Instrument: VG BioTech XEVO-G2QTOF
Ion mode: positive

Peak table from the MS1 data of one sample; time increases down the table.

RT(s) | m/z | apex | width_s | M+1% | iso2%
221 | 293.102 | 2.2e2 | 9 | - | -
221 | 493.580 | 2.2e2 | 6 | - | -
221 | 144.081 | 1.4e2 | 10 | - | -
222 | 182.985 | 3.4e2 | 15 | - | -
222 | 666.218 | 2.0e2 | 5 | - | -
222 | 625.164 | 1.9e2 | 5 | - | -
222 | 149.931 | 1.4e2 | 5 | - | -
222 | 465.102 | 2.9e2 | 5 | - | -
222 | 129.018 | 1.4e2 | 6 | - | -
223 | 128.106 | 3.4e2 | 3 | - | -
223 | 549.176 | 1.6e2 | 6 | - | -
223 | 434.202 | 2.1e2 | 4 | - | -
223 | 183.097 | 1.5e2 | 7 | - | -
223 | 144.086 | 1.4e2 | 6 | - | -
223 | 445.105 | 1.2e2 | 4 | - | -
223 | 199.132 | 1.2e2 | 5 | - | -
225 | 130.007 | 2.4e2 | 8 | - | -
225 | 494.078 | 2.0e2 | 7 | 72 | -
225 | 641.163 | 1.9e2 | 6 | - | -
225 | 612.148 | 1.9e2 | 6 | - | -
225 | 527.622 | 1.6e2 | 4 | 60 | -
226 | 526.611 | 3.6e2 | 5 | - | -
226 | 919.266 | 3.6e2 | 7 | 24 | -
226 | 355.096 | 2.5e2 | 10 | - | -
226 | 154.996 | 1.1e2 | 5 | - | -
227 | 506.101 | 2.6e2 | 7 | - | -
227 | 612.171 | 2.2e2 | 7 | - | -
227 | 295.090 | 1.1e2 | 8 | - | -
227 | 433.147 | 3.1e2 | 4 | - | -
227 | 377.053 | 2.4e2 | 4 | - | -
227 | 164.049 | 1.5e2 | 4 | - | -
228 | 438.022 | 1.9e2 | 4 | - | -
228 | 98.981 | 1.5e2 | 4 | - | -
229 | 935.284 | 2.4e2 | 9 | - | -
229 | 270.008 | 1.6e2 | 5 | - | -
229 | 159.963 | 1.3e2 | 7 | - | -
229 | 283.062 | 1.2e2 | 3 | - | -
230 | 197.119 | 3.0e2 | 4 | - | -
230 | 154.986 | 2.1e2 | 9 | - | -
230 | 171.987 | 1.2e2 | 4 | - | -
231 | 293.106 | 2.2e2 | 13 | - | -
231 | 607.145 | 2.1e2 | 3 | - | -
231 | 963.257 | 1.9e2 | 5 | - | -
231 | 135.115 | 1.5e2 | 7 | - | -
231 | 223.988 | 1.2e2 | 8 | - | -
231 | 182.983 | 3.5e2 | 6 | - | -
231 | 572.265 | 2.2e2 | 8 | - | -
231 | 154.992 | 2.1e2 | 9 | - | -
231 | 641.172 | 1.5e2 | 5 | - | -
231 | 188.960 | 1.2e2 | 4 | - | -
232 | 141.959 | 2.6e2 | 10 | - | -
232 | 190.959 | 1.6e2 | 6 | - | -
232 | 235.181 | 1.2e2 | 4 | - | -
233 | 186.960 | 3.0e2 | 7 | - | -
233 | 113.964 | 2.1e2 | 5 | - | -
233 | 227.128 | 1.4e2 | 6 | - | -
234 | 123.081 | 2.8e2 | 2 | - | -
235 | 624.284 | 1.6e2 | 4 | - | -
235 | 153.129 | 1.4e2 | 10 | - | -
235 | 519.031 | 1.3e2 | 4 | - | -
236 | 563.161 | 2.7e2 | 3 | - | -
236 | 467.119 | 2.0e2 | 4 | - | -
236 | 325.058 | 2.0e2 | 8 | - | -
236 | 483.208 | 2.0e2 | 4 | - | -
236 | 315.139 | 2.3e2 | 7 | - | -
236 | 209.154 | 2.3e2 | 5 | - | -
236 | 184.984 | 2.1e2 | 4 | - | -
236 | 535.143 | 2.0e2 | 6 | - | -
236 | 202.956 | 1.2e2 | 5 | - | -
238 | 363.143 | 3.2e2 | 2 | - | -
238 | 158.006 | 2.6e2 | 5 | - | -
238 | 141.963 | 1.3e2 | 3 | - | -
238 | 110.520 | 1.2e2 | 5 | - | -
238 | 948.294 | 2.5e2 | 7 | - | -
238 | 191.138 | 1.8e2 | 7 | - | -
238 | 182.962 | 1.6e2 | 10 | - | -
238 | 102.012 | 1.6e2 | 3 | - | -
238 | 199.984 | 1.3e2 | 5 | - | -
238 | 159.963 | 1.2e2 | 3 | - | -
238 | 147.931 | 1.9e2 | 3 | - | -
238 | 155.106 | 1.9e2 | 5 | - | -
238 | 141.090 | 1.8e2 | 11 | - | -
238 | 613.175 | 1.4e2 | 2 | - | -
239 | 139.986 | 1.5e2 | 2 | - | -
239 | 355.112 | 1.1e2 | 5 | - | -
239 | 133.103 | 1.6e2 | 2 | - | -
239 | 190.952 | 1.3e2 | 5 | - | -
239 | 197.116 | 1.3e2 | 7 | - | -
239 | 149.929 | 1.2e2 | 8 | - | -
239 | 918.256 | 1.2e2 | 4 | - | -
239 | 433.117 | 2.6e2 | 4 | - | -
239 | 183.100 | 1.7e2 | 5 | - | -
239 | 141.955 | 1.6e2 | 7 | - | -
239 | 167.103 | 1.4e2 | 4 | - | -
239 | 167.110 | 1.2e2 | 2 | - | -
240 | 171.993 | 2.8e2 | 16 | - | -
240 | 632.217 | 1.2e2 | 4 | - | -
240 | 190.957 | 1.2e2 | 9 | - | -
240 | 974.243 | 1.2e2 | 4 | - | -
240 | 207.137 | 2.5e2 | 2 | - | -
